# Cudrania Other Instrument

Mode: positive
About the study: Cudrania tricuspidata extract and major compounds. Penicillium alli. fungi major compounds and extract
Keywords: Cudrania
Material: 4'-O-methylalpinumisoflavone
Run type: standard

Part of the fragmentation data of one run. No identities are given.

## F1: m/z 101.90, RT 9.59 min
- 81.40 4.3
- 90.35 100.0
- 99.26 48.4

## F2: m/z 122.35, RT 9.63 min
- 80.76 10.8
- 101.90 100.0
- 104.02 4.0
- 110.07 31.3
- 110.74 88.3
- 122.15 6.5

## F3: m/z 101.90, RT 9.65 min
- 81.31 4.1
- 90.33 100.0
- 99.16 46.4
- 101.85 4.8

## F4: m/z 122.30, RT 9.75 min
- 80.74 17.1
- 101.87 81.5
- 103.93 4.4
- 110.60 100.0
- 122.17 7.2

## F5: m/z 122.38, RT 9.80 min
- 80.78 7.7
- 101.91 94.1
- 109.87 14.3
- 110.69 100.0
- 122.23 5.5

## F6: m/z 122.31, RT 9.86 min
- 80.79 13.1
- 101.91 72.2
- 103.96 4.7
- 110.59 100.0
- 122.21 7.2

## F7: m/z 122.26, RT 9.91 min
- 80.78 25.2
- 101.87 80.1
- 104.00 9.0
- 104.94 5.0
- 110.11 17.9
- 110.72 100.0
- 122.15 10.3

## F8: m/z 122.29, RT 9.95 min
- 80.73 26.8
- 89.97 5.1
- 101.81 100.0
- 103.82 7.7
- 104.95 8.4
- 110.09 25.6
- 110.77 89.5
- 119.30 4.4
- 122.05 9.5

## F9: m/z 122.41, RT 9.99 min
- 80.81 7.9
- 101.83 100.0
- 110.11 29.5
- 110.74 87.0
- 122.21 4.3

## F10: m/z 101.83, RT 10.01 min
- 81.48 4.6
- 90.26 100.0
- 99.23 60.9

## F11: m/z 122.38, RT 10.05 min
- 80.80 8.0
- 101.91 100.0
- 110.19 31.9
- 110.79 88.6
- 122.17 7.2

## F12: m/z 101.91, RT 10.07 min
- 81.36 5.8
- 90.30 100.0
- 99.24 60.4
- 102.00 4.2

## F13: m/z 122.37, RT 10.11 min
- 80.80 7.8
- 101.81 100.0
- 110.16 38.4
- 110.80 85.1
- 122.16 5.5

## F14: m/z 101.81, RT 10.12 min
- 90.26 100.0
- 99.20 52.5

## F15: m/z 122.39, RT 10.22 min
- 80.78 10.2
- 101.85 100.0
- 110.07 22.3
- 110.70 99.8
- 122.18 8.1

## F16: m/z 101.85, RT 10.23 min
- 90.31 100.0
- 99.13 43.3
- 101.81 4.9

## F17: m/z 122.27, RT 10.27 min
- 80.75 32.2
- 101.89 100.0
- 103.92 7.7
- 104.93 5.7
- 110.14 34.3
- 110.77 91.3
- 122.04 10.2

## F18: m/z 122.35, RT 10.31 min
- 80.79 10.5
- 101.83 96.9
- 103.96 4.6
- 104.88 4.2
- 110.02 17.1
- 110.73 100.0
- 122.21 6.4

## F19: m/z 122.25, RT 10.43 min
- 80.78 31.5
- 101.83 83.2
- 104.02 9.0
- 104.90 6.4
- 110.58 100.0
- 122.08 9.3

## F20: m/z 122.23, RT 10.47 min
- 78.83 6.5
- 80.81 39.1
- 101.90 79.2
- 103.94 11.8
- 104.92 5.1
- 110.58 100.0
- 121.94 15.3

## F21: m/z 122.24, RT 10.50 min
- 78.95 4.1
- 80.82 43.4
- 101.84 97.4
- 103.97 15.0
- 104.90 9.6
- 110.10 25.9
- 110.76 100.0
- 122.14 12.2

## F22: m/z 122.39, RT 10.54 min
- 80.77 7.0
- 101.89 100.0
- 110.06 27.3
- 110.67 95.2
- 122.28 5.1

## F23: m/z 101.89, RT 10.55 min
- 90.33 100.0
- 99.21 40.6
- 101.95 4.7

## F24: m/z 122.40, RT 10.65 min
- 80.77 5.5
- 101.92 100.0
- 110.17 29.9
- 110.79 76.1
- 122.15 5.8

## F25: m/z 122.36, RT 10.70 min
- 80.80 12.4
- 101.84 90.0
- 103.98 4.9
- 110.09 23.3
- 110.75 100.0
- 122.12 7.1

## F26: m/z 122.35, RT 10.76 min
- 80.84 10.4
- 101.90 100.0
- 110.04 26.4
- 110.76 87.8
- 122.04 8.0

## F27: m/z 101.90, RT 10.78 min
- 90.30 100.0
- 99.20 41.6

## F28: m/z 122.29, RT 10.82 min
- 80.80 17.5
- 101.89 97.3
- 104.05 5.7
- 110.03 16.9
- 110.72 100.0
- 122.11 9.2

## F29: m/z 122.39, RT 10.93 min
- 80.73 7.8
- 101.89 100.0
- 110.10 29.1
- 110.75 94.0
- 122.12 6.9

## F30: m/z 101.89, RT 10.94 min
- 81.40 8.2
- 90.31 100.0
- 99.20 43.9

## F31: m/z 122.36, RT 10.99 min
- 80.79 9.6
- 101.89 100.0
- 103.93 5.9
- 110.15 38.7
- 110.78 93.1
- 122.22 6.8

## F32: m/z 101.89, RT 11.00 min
- 90.31 100.0
- 98.64 6.8
- 99.27 55.4

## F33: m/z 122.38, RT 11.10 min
- 80.79 8.2
- 101.91 99.5
- 110.19 38.2
- 110.79 100.0
- 122.21 6.7

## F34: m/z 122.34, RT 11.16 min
- 80.82 11.5
- 101.91 100.0
- 110.04 20.0
- 110.74 97.4
- 122.21 8.3

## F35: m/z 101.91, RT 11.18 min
- 81.46 4.7
- 90.35 100.0
- 99.21 31.7

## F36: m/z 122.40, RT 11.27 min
- 80.76 11.3
- 101.88 100.0
- 110.10 27.0
- 110.78 99.4
- 122.25 6.7

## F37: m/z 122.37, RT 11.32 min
- 80.82 10.8
- 101.89 93.2
- 110.13 16.7
- 110.76 100.0
- 122.22 8.3

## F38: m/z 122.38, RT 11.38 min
- 80.76 11.0
- 101.91 100.0
- 110.05 27.3
- 110.75 95.1
- 122.20 7.5

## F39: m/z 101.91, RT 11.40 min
- 81.42 4.9
- 90.36 100.0
- 98.65 9.4
- 99.30 38.4

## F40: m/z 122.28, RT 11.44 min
- 78.87 5.2
- 80.77 32.3
- 89.88 4.2
- 101.90 94.0
- 103.99 5.7
- 104.86 6.2
- 109.91 9.4
- 110.70 100.0
- 122.09 13.3

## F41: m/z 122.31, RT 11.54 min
- 80.80 23.9
- 101.93 100.0
- 104.00 8.6
- 104.94 4.1
- 110.15 40.5
- 110.76 89.3
- 122.16 11.9

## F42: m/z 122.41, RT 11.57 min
- 80.76 8.5
- 101.83 100.0
- 110.01 20.0
- 110.73 93.2
- 122.21 5.5

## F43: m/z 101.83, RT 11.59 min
- 90.35 100.0
- 99.18 54.2

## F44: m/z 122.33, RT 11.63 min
- 80.73 18.5
- 101.88 100.0
- 103.96 8.5
- 110.12 29.2
- 110.74 93.5
- 122.15 11.5

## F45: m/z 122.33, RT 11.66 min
- 80.73 22.6
- 101.93 100.0
- 103.90 4.5
- 104.94 4.1
- 110.01 17.0
- 110.70 93.8
- 122.18 12.1

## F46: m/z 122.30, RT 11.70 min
- 80.79 17.4
- 101.89 68.5
- 110.63 100.0
- 122.07 6.1

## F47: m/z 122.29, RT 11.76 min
- 80.73 18.2
- 101.90 70.0
- 103.94 5.6
- 109.48 5.7
- 110.65 100.0
- 122.14 6.3

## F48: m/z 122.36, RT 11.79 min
- 80.78 11.9
- 101.94 85.7
- 109.81 12.8
- 110.67 100.0
- 122.20 6.8

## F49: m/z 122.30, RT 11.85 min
- 80.72 20.1
- 101.91 100.0
- 103.96 7.0
- 109.78 10.0
- 110.69 90.9
- 122.07 7.2

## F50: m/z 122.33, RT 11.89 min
- 80.80 19.5
- 101.93 79.7
- 103.83 5.2
- 110.11 24.2
- 110.74 100.0
- 122.20 6.5

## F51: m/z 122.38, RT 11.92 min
- 80.81 8.5
- 101.84 100.0
- 110.16 32.7
- 110.79 87.3
- 122.19 6.7

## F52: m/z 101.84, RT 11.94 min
- 90.27 100.0
- 99.18 51.6

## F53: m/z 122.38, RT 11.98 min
- 80.74 11.8
- 101.83 85.6
- 103.90 5.2
- 110.08 28.2
- 110.75 100.0
- 122.09 10.1

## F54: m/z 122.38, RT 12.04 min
- 80.81 11.7
- 101.91 95.4
- 109.95 15.6
- 110.63 100.0
- 122.17 8.8

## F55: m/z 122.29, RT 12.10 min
- 80.74 28.6
- 101.92 100.0
- 103.94 13.7
- 104.91 6.8
- 110.09 25.2
- 110.76 97.3
- 122.14 8.4

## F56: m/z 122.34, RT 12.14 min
- 80.85 13.3
- 101.91 85.5
- 110.56 100.0
- 122.14 10.5

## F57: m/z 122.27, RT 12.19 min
- 80.80 26.8
- 101.94 94.8
- 103.95 7.8
- 104.89 5.7
- 110.65 100.0
- 122.05 13.2

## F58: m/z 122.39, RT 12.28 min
- 80.78 10.7
- 101.91 100.0
- 110.16 42.9
- 110.78 82.0
- 122.13 7.5

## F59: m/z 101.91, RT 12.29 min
- 81.31 4.4
- 90.35 100.0
- 99.18 48.4
- 101.92 4.3

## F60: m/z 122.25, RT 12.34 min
- 78.77 6.1
- 80.74 56.9
- 101.89 78.7
- 103.93 17.4
- 104.93 7.3
- 109.85 8.8
- 110.70 100.0
- 122.10 20.2

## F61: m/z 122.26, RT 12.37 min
- 80.79 37.9
- 101.82 72.3
- 103.97 7.3
- 104.98 4.3
- 109.57 5.6
- 110.57 100.0
- 122.02 12.0

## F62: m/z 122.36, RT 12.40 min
- 80.72 10.7
- 101.83 96.8
- 110.04 16.7
- 110.75 100.0
- 122.05 9.9

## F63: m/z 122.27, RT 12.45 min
- 80.83 27.0
- 101.89 74.7
- 103.88 4.4
- 110.64 100.0
- 122.11 8.2

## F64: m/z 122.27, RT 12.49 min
- 80.79 33.9
- 101.93 77.8
- 104.00 7.7
- 104.95 4.9
- 110.55 100.0
- 122.13 14.1

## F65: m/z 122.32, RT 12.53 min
- 80.71 18.8
- 101.88 97.0
- 103.87 5.8
- 104.88 4.3
- 110.56 100.0
- 122.04 8.4

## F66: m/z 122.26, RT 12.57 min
- 80.77 45.3
- 101.88 75.6
- 103.96 12.9
- 104.93 7.7
- 110.64 100.0
- 122.07 9.9

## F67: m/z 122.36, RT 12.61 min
- 80.80 14.7
- 101.83 92.3
- 110.17 45.4
- 110.79 100.0
- 122.17 7.3

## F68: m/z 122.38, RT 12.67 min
- 80.77 16.4
- 101.88 100.0
- 103.95 4.5
- 110.11 30.2
- 110.76 98.7
- 122.15 6.9

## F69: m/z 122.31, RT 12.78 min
- 80.77 27.3
- 101.91 96.7
- 103.96 7.7
- 104.82 5.6
- 110.12 33.6
- 110.74 100.0
- 119.58 4.1
- 122.11 12.7

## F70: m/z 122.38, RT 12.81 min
- 80.79 13.9
- 101.92 100.0
- 103.99 4.6
- 110.10 26.3
- 110.74 93.1
- 122.18 8.3

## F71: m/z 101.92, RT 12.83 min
- 90.32 100.0
- 99.24 43.1

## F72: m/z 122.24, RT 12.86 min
- 80.72 59.3
- 101.87 87.3
- 103.99 14.7
- 110.60 100.0
- 122.07 14.5

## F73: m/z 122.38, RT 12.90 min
- 80.80 14.4
- 101.85 94.3
- 103.94 4.0
- 110.15 21.3
- 110.76 100.0
- 122.15 9.8

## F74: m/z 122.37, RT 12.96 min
- 80.78 16.3
- 101.89 88.5
- 103.95 4.3
- 104.91 4.1
- 110.55 100.0
- 122.25 10.2

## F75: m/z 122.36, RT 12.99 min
- 80.72 16.6
- 101.87 96.1
- 103.84 4.0
- 110.10 22.0
- 110.78 100.0
- 122.16 8.8

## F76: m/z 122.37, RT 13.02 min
- 80.78 12.8
- 101.89 97.3
- 110.16 28.2
- 110.78 100.0
- 122.14 6.9

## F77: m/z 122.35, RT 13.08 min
- 80.71 17.8
- 101.88 94.0
- 109.83 15.4
- 110.62 100.0
- 122.16 11.3

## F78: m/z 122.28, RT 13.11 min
- 80.82 52.9
- 101.95 67.7
- 104.01 15.2
- 104.91 5.1
- 110.61 100.0
- 121.99 10.1

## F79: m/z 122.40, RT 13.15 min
- 80.83 14.0
- 101.91 100.0
- 110.01 15.4
- 110.74 97.9
- 122.22 8.5

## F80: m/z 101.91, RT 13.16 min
- 81.38 9.3
- 90.30 100.0
- 99.14 43.8

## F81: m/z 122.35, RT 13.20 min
- 80.78 19.9
- 101.91 100.0
- 110.18 34.3
- 110.78 80.0
- 122.18 10.5

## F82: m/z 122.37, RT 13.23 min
- 80.74 21.4
- 101.92 93.4
- 103.96 5.3
- 109.88 18.3
- 110.73 100.0
- 122.09 11.0

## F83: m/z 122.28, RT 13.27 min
- 80.75 38.4
- 101.91 83.9
- 103.90 9.3
- 104.86 7.2
- 110.52 100.0
- 122.00 10.1

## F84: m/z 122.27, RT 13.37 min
- 80.81 48.8
- 101.87 100.0
- 103.97 12.2
- 110.13 34.2
- 110.75 76.0
- 119.32 4.8
- 122.03 17.2

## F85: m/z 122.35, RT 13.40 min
- 80.78 23.6
- 101.90 61.5
- 103.89 4.1
- 110.55 100.0
- 122.13 6.6

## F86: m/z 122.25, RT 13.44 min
- 78.79 8.1
- 80.79 100.0
- 101.89 93.3
- 103.96 17.6
- 104.97 8.6
- 109.91 25.0
- 110.66 80.1
- 121.91 19.1

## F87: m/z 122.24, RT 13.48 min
- 78.95 8.0
- 80.75 100.0
- 89.98 6.3
- 93.98 8.7
- 101.92 96.5
- 103.98 22.0
- 104.92 14.1
- 110.00 38.8
- 110.80 79.9
- 122.08 23.5

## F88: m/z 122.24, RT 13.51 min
- 78.89 4.3
- 80.72 66.0
- 101.90 100.0
- 104.03 10.6
- 104.90 13.8
- 110.15 32.5
- 110.79 66.7
- 122.08 20.0

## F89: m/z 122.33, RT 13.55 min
- 80.80 29.2
- 101.91 81.2
- 103.92 5.9
- 109.37 6.8
- 110.66 100.0
- 122.09 13.6

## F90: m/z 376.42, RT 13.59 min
- 209.11 20.1
- 275.34 6.0
- 292.45 12.7
- 293.36 79.0
- 302.31 100.0
- 358.47 27.0

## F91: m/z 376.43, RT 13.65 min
- 209.11 19.1
- 275.22 5.6
- 292.33 11.2
- 293.27 79.0
- 302.33 100.0
- 358.44 27.7

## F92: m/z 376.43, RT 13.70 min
- 209.13 20.5
- 210.18 4.4
- 275.23 6.1
- 292.45 13.5
- 293.28 83.2
- 302.31 100.0
- 358.47 29.1

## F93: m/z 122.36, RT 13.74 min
- 80.81 17.7
- 101.86 82.2
- 110.59 100.0
- 122.16 8.0

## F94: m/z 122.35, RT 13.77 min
- 80.76 34.4
- 101.85 98.1
- 103.88 6.3
- 110.15 22.4
- 110.76 100.0
- 122.14 11.3

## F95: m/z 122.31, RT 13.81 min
- 80.73 37.3
- 101.89 100.0
- 103.95 9.8
- 109.91 20.7
- 110.67 90.9
- 122.16 9.8

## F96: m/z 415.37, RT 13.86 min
- 119.01 100.0
- 126.97 7.7
- 133.01 16.8
- 247.12 7.6
- 259.17 7.0
- 277.14 23.8
- 279.16 10.0
- 295.23 45.1
- 397.38 9.6

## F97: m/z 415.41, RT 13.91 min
- 119.00 100.0
- 126.96 6.9
- 133.02 20.1
- 151.02 4.1
- 246.99 7.9
- 259.22 7.6
- 277.12 22.5
- 279.20 6.6
- 295.24 40.2
- 397.49 10.0

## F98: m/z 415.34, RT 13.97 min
- 118.93 100.0
- 126.94 5.8
- 132.93 17.1
- 247.11 7.9
- 251.06 4.0
- 259.19 4.3
- 277.18 12.3
- 279.16 9.4
- 295.17 38.9
- 397.44 15.1

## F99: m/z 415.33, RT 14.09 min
- 118.95 100.0
- 132.99 16.6
- 150.95 8.3
- 247.10 7.4
- 259.23 12.4
- 277.20 12.2
- 295.31 74.0
- 346.09 10.6

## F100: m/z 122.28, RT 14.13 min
- 80.81 67.4
- 93.88 5.6
- 101.93 100.0
- 103.94 13.5
- 104.95 7.8
- 108.95 4.2
- 110.13 27.6
- 110.81 92.6
- 119.34 4.6
- 122.15 17.8
